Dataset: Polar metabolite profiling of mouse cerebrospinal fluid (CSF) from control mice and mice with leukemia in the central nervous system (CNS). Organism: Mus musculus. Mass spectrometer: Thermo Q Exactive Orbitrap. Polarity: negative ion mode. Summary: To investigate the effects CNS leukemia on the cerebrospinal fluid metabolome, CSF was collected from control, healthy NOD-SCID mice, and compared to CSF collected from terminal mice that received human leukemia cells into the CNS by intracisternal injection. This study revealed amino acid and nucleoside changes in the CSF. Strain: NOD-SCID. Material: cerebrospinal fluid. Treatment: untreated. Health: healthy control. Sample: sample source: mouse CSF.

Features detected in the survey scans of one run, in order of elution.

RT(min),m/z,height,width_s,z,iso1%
10.68,408.972,8.2e5,13,-,-
10.68,321.001,8.2e5,37,-,-
10.68,221.030,6.4e5,14,-,-
10.68,153.990,5.5e5,18,-,-
10.68,304.068,5.5e5,15,-,-
10.68,96.977,5.5e5,13,-,-
10.68,391.100,5.3e5,13,-,-
10.68,479.049,5.0e5,11,-,-
10.70,364.992,4.1e6,3,-,-
10.70,350.976,4.0e6,3,-,-
10.70,572.978,3.9e6,3,-,-
10.70,351.039,3.8e6,3,1,13
10.70,426.938,3.6e6,4,-,-
10.70,350.043,7.9e5,3,-,-
10.70,365.054,7.9e5,6,-,-
10.70,275.013,7.4e5,8,-,-
10.70,312.094,5.0e5,10,-,-
10.70,305.033,5.0e5,16,-,-
10.70,294.083,5.0e5,5,-,-
10.70,352.973,4.7e5,6,-,-
10.71,369.032,3.4e6,10,-,-
10.71,337.041,1.4e6,14,-,-
10.71,203.001,1.1e6,18,-,-
10.71,371.026,7.0e5,11,-,-
10.71,407.009,6.9e5,7,-,-
10.74,407.084,2.8e6,21,-,-
10.74,198.986,1.5e6,25,-,-
10.74,131.016,7.8e5,18,-,-
10.74,370.035,6.2e5,9,-,-
10.74,386.030,6.1e5,8,-,-
10.74,304.992,5.8e5,3,-,-
10.74,110.991,5.7e5,10,-,-
10.74,133.041,5.2e5,14,-,-
10.74,122.991,5.1e5,11,-,-
10.74,347.007,4.6e5,5,-,-
10.75,247.027,3.1e6,14,-,-
10.75,363.033,7.7e5,14,-,-
10.76,291.017,4.7e6,14,-,-
10.76,107.024,3.4e6,19,-,-
10.76,178.008,3.2e6,16,-,-
10.76,129.039,1.6e6,41,-,-
10.76,187.025,1.6e6,22,-,-
10.76,290.020,1.3e6,13,-,-
10.76,366.010,1.2e6,12,-,-
10.76,255.015,9.8e5,18,-,-
10.76,197.977,9.2e5,29,-,-
10.76,179.008,7.8e5,18,-,-
10.76,197.996,7.4e5,6,-,-
10.76,246.030,6.9e5,14,-,-
10.76,506.949,5.1e5,8,-,-
10.76,363.186,5.1e5,12,-,-
10.76,351.028,4.5e5,15,-,-
10.78,408.087,4.7e5,18,-,-
10.79,86.025,1.2e6,22,-,-
10.79,105.048,1.0e6,16,-,-
10.79,376.999,9.0e5,12,-,-
10.79,153.019,6.5e5,25,-,-
10.79,139.051,5.8e5,13,-,-
10.79,200.986,5.5e5,10,-,-
10.79,131.035,5.2e5,16,-,-
10.79,128.007,5.1e5,14,-,-
10.79,455.050,4.8e5,10,-,-
10.79,135.986,4.7e5,14,-,-
10.79,274.057,4.6e5,19,-,-
10.82,105.015,2.6e6,8,-,-
10.82,362.978,1.8e6,11,-,-
10.82,78.959,1.7e6,14,-,-
10.82,194.947,8.7e5,13,-,-
10.82,231.015,7.2e5,11,-,-
10.82,163.051,6.2e5,29,-,-
10.82,90.752,6.2e5,14,-,-
10.82,306.047,5.2e5,4,-,-
10.82,556.974,5.1e5,11,-,-
10.82,166.051,5.1e5,14,-,-
10.83,318.015,1.8e6,12,-,-
10.83,476.938,8.4e5,11,1,24
10.84,193.035,5.1e6,29,-,-
10.84,219.032,3.6e6,16,-,-
10.84,237.025,3.4e6,11,-,-
10.84,348.026,2.7e6,16,-,-
10.84,105.023,2.5e6,16,-,-
10.84,274.981,9.7e5,12,-,-
10.84,104.990,8.8e5,21,-,-
10.84,142.981,8.8e5,43,-,-
10.84,333.060,8.5e5,11,-,-
10.84,378.962,7.9e5,10,-,-
10.84,105.025,7.2e5,13,-,-
10.84,454.065,6.8e5,6,-,-
10.84,174.947,5.9e5,13,-,-
10.84,433.044,5.9e5,5,-,-
10.84,408.060,5.7e5,10,-,-
10.84,181.061,5.0e5,14,-,-
10.84,280.978,4.6e5,16,-,-
10.84,365.054,4.5e5,10,-,-
10.86,482.060,6.0e5,7,-,-
10.87,236.041,4.9e6,10,-,-
10.87,180.060,2.4e6,13,-,-
10.87,423.042,1.6e6,6,-,-
10.87,193.055,1.2e6,8,-,-
10.87,345.058,1.1e6,12,-,-
10.87,273.073,9.9e5,10,-,-
10.87,320.015,9.0e5,10,1,23
10.87,458.903,7.7e5,19,-,-
10.87,169.014,7.0e5,19,-,-
10.87,218.035,6.9e5,14,-,-
10.87,241.035,6.3e5,6,-,-
10.87,437.038,5.5e5,14,-,-
10.87,219.015,4.8e5,6,-,-
10.89,421.043,2.6e6,10,-,-
10.89,161.046,2.2e6,16,-,-
10.89,385.042,1.7e6,19,-,-
10.89,414.053,1.2e6,11,-,-
10.89,365.017,1.2e6,21,-,-
10.89,378.049,8.5e5,8,-,-
10.89,215.033,8.4e5,18,-,-
10.89,319.031,7.6e5,10,-,-
10.89,334.019,7.4e5,8,-,-
10.89,507.044,6.4e5,10,-,-
10.89,112.040,6.3e5,29,-,-
10.89,295.885,5.9e5,8,-,-
10.89,177.041,5.6e5,14,-,-
10.89,176.936,5.5e5,10,-,-
10.89,347.007,5.2e5,8,-,-
10.89,243.015,5.1e5,12,-,-
10.89,237.045,4.8e5,10,-,-
10.89,165.019,4.7e5,10,-,-
10.91,392.028,2.7e6,7,-,-
10.92,134.046,3.3e6,13,-,-
10.92,321.047,2.2e6,20,-,-
10.92,233.030,7.5e5,18,-,-
10.92,332.063,5.4e5,14,-,-
10.92,350.074,5.0e5,21,-,-
10.92,278.052,4.8e5,13,-,-
10.94,393.068,1.6e6,13,-,-
10.95,452.050,4.0e6,9,1,15
10.95,321.027,2.9e6,22,-,-
10.95,206.031,2.2e6,11,-,-
10.95,453.033,1.6e6,14,-,-
10.95,451.053,1.2e6,12,-,-
10.95,146.010,1.0e6,8,-,-
10.95,497.060,6.9e5,8,-,-
10.95,221.030,5.7e5,5,-,-
10.95,335.007,4.6e5,6,-,-
10.95,95.980,4.6e5,14,-,-
10.95,313.020,4.5e5,8,-,-
10.97,407.028,4.0e6,14,-,-
10.97,361.090,2.2e6,13,1,10
10.97,198.004,1.4e6,13,-,-
10.97,277.038,1.3e6,7,-,-
10.97,249.042,1.2e6,6,-,-
10.97,149.009,1.0e6,11,-,-
10.97,522.976,9.9e5,11,-,-
10.97,146.994,9.3e5,8,-,-
10.97,320.031,8.5e5,13,-,-
10.97,74.025,5.9e5,19,-,-
10.97,327.036,5.0e5,8,-,-
10.99,527.070,9.8e5,18,-,-
11.00,426.983,1.8e6,11,-,-
11.00,406.032,1.1e6,14,-,-
11.00,291.084,7.4e5,12,-,-
11.00,264.073,7.3e5,16,-,-
11.00,408.031,6.9e5,11,-,-
11.03,380.036,1.6e6,26,-,-
11.03,218.039,8.0e5,14,-,-
11.03,318.047,6.2e5,5,-,-
11.03,244.046,5.3e5,15,-,-
11.03,228.984,5.1e5,7,-,-
11.03,272.041,4.7e5,14,-,-
11.05,438.983,4.3e6,14,-,-
11.05,307.048,3.6e6,25,1,12
11.05,378.037,3.1e6,35,-,-
11.05,135.023,3.1e6,10,-,-
11.05,279.053,2.7e6,32,-,-
11.05,72.993,1.6e6,19,-,-
11.05,648.009,9.6e5,14,-,-
11.05,616.996,8.7e5,9,1,12
11.05,138.038,7.9e5,22,-,-
11.05,352.042,7.9e5,8,-,-
11.05,536.959,7.3e5,11,-,-
11.05,338.073,5.9e5,8,-,-
11.05,365.074,5.7e5,16,-,-
11.05,422.793,5.6e5,6,-,-
11.05,206.936,5.5e5,10,-,-
11.05,381.038,5.4e5,6,-,-
11.08,209.019,4.8e6,17,-,-
11.08,135.039,2.5e6,10,-,-
11.08,261.025,2.4e6,11,-,-
11.08,207.005,2.2e6,13,-,-
11.08,135.048,9.6e5,8,-,-
11.08,105.757,8.4e5,30,-,-
11.08,439.986,8.0e5,11,-,-
11.08,278.057,6.2e5,6,-,-
11.08,417.041,6.1e5,15,-,-
11.08,291.053,5.7e5,6,-,-
11.08,194.046,5.4e5,6,-,-
11.08,261.062,4.5e5,5,-,-
11.10,437.019,4.7e6,20,-,-
11.10,306.986,3.9e6,3,1,12
11.10,602.988,2.1e6,3,-,-
11.11,228.997,2.1e6,32,-,-
